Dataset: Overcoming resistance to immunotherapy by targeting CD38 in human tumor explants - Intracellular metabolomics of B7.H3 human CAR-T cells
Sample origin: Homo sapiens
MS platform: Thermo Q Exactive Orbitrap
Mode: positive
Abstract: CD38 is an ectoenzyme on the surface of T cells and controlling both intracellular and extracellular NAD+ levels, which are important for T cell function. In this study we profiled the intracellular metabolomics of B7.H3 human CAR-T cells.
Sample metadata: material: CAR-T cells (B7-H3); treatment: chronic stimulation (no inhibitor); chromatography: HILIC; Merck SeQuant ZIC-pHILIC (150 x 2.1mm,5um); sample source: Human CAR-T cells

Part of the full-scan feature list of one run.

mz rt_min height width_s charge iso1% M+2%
397.081 10.24 2.2e5 8 - - -
210.035 10.25 1.5e6 15 - - -
383.085 10.25 1.0e6 9 - - -
361.103 10.25 8.2e5 9 - - -
348.022 10.25 5.0e5 19 - - -
236.124 10.25 5.0e5 14 - - -
212.043 10.25 4.9e5 10 - - -
370.004 10.25 3.5e5 14 - - -
465.077 10.25 2.6e5 12 - - -
382.088 10.25 2.5e5 7 - - -
167.068 10.27 1.3e6 19 - - -
292.027 10.27 9.9e5 15 - - -
244.048 10.27 8.4e5 20 - - -
339.121 10.27 7.6e5 9 - - -
608.090 10.27 7.5e5 15 - - -
269.048 10.27 6.6e5 21 - - -
212.104 10.27 4.5e5 22 - - -
72.044 10.27 3.5e5 13 - - -
377.159 10.27 3.5e5 10 - - -
377.076 10.27 2.6e5 7 - - -
291.030 10.27 2.5e5 15 - - -
443.095 10.27 2.2e5 10 - - -
97.991 10.27 2.0e5 12 - - -
190.119 10.29 4.1e5 19 - - -
279.159 10.29 3.4e5 447 - - -
302.098 10.31 1.4e6 17 - - -
192.068 10.31 6.4e5 17 - - -
245.113 10.31 4.5e5 13 - - -
204.087 10.31 3.2e5 21 - - -
630.071 10.31 2.8e5 12 - - -
166.079 10.33 2.0e6 16 - - -
166.062 10.33 1.1e6 22 - - -
114.066 10.33 7.8e5 14 - - -
166.083 10.33 6.6e5 10 - - -
166.127 10.33 6.5e5 7 - - -
166.013 10.33 3.9e5 12 - - -
132.077 10.33 3.8e5 16 - - -
138.055 10.33 2.9e5 20 - - -
122.081 10.33 2.2e5 73 - - -
424.044 10.33 2.2e5 10 - - -
205.082 10.35 3.5e5 15 - - -
252.048 10.35 2.7e5 14 - - -
198.040 10.35 2.4e5 14 - - -
103.039 10.35 2.2e5 25 - - -
215.066 10.35 2.0e5 28 - - -
166.078 10.37 1.6e6 24 - - -
160.108 10.37 1.2e6 45 - - -
166.081 10.37 1.0e6 15 - - -
146.981 10.37 6.3e5 174 - - -
206.114 10.39 5.1e5 15 - - -
366.084 10.39 2.2e5 16 - - -
212.165 10.39 2.1e5 446 - - -
320.109 10.41 9.1e5 14 1 14 -
212.056 10.41 4.7e5 14 - - -
166.046 10.41 2.7e5 16 - - -
259.056 10.41 2.6e5 10 - - -
166.066 10.43 9.9e5 9 - - -
386.120 10.43 4.8e5 12 - - -
244.093 10.45 1.5e6 14 1 11 -
258.061 10.45 7.1e5 14 - - -
257.077 10.45 5.8e5 13 - - -
451.008 10.45 3.8e5 23 - - -
156.987 10.45 3.4e5 28 - - -
360.102 10.45 3.2e5 14 - - -
320.061 10.45 3.0e5 19 - - -
469.018 10.45 2.7e5 22 - - -
358.983 10.45 2.7e5 19 - - -
144.987 10.45 2.5e5 28 - - -
182.045 10.45 2.3e5 21 - - -
270.983 10.45 2.2e5 23 - - -
351.044 10.47 1.1e6 9 - - -
428.177 10.47 1.1e6 12 1 22 -
191.067 10.47 1.0e6 16 - - -
329.062 10.47 9.7e5 9 1 13 -
174.998 10.47 6.1e5 26 - - -
236.998 10.47 4.5e5 27 - - -
255.009 10.49 1.1e6 26 1 7 -
285.072 10.49 8.0e5 10 - - -
239.066 10.49 2.4e5 15 - - -
276.072 10.49 2.4e5 17 - - -
414.978 10.49 2.1e5 17 - - -
173.056 10.51 3.3e5 19 - - -
213.048 10.51 2.7e5 12 - - -
235.057 10.51 2.3e5 22 - - -
189.124 10.51 2.2e5 202 - - -
228.098 10.52 1.1e6 29 - - -
292.114 10.52 3.6e5 20 - - -
264.072 10.52 2.7e5 14 - - -
322.077 10.52 2.7e5 21 - - -
271.104 10.52 2.4e5 15 - - -
242.066 10.52 2.4e5 19 - - -
190.098 10.52 2.2e5 39 - - -
192.051 10.54 1.8e6 15 - - -
338.120 10.54 1.6e6 17 - - -
233.027 10.54 9.7e5 13 - - -
278.087 10.54 9.3e5 16 - - -
296.098 10.54 7.1e5 19 - - -
263.088 10.54 5.6e5 27 - - -
236.077 10.54 5.4e5 22 - - -
428.085 10.54 4.5e5 7 - - -
